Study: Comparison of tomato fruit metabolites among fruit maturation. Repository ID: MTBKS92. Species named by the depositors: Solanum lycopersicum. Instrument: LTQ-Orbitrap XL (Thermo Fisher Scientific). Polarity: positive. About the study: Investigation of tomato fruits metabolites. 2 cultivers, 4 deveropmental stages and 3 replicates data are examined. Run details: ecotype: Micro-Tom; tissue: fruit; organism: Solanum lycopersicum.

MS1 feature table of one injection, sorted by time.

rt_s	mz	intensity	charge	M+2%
627	189.736	3.2e4	-	-
627	577.593	3.2e4	-	-
627	751.166	3.0e4	-	-
627	189.748	3.0e4	-	-
629	374.076	1.4e5	-	-
629	382.062	1.1e5	2	-
629	762.109	1.1e5	-	-
629	1116.204	8.3e4	1	40
629	181.050	7.8e4	-	-
629	1087.251	7.5e4	1	-
629	145.028	7.2e4	-	-
629	549.254	4.7e4	-	-
629	913.205	4.1e4	2	-
629	464.107	3.5e4	-	-
629	724.209	3.1e4	-	-
629	189.725	3.1e4	-	-
629	189.755	3.0e4	-	-
630	400.160	3.2e5	-	-
630	559.109	2.9e5	2	-
630	753.162	1.9e5	1	-
630	551.123	1.7e5	2	-
630	728.171	1.5e5	2	-
630	543.135	8.2e4	2	-
630	199.177	6.0e4	-	-
630	393.058	5.5e4	-	-
630	733.156	5.3e4	-	-
630	905.219	3.5e4	1	-
630	189.744	3.2e4	-	-
630	793.150	3.1e4	-	-
632	731.180	1.7e5	-	-
632	494.187	6.7e4	-	-
632	163.043	5.6e4	-	-
632	355.145	5.3e4	-	-
632	736.157	4.8e4	2	-
632	327.467	4.7e4	-	-
632	366.087	4.7e4	-	-
632	577.663	3.5e4	-	-
632	189.733	3.2e4	-	-
632	344.228	3.1e4	-	-
633	238.055	6.1e4	-	-
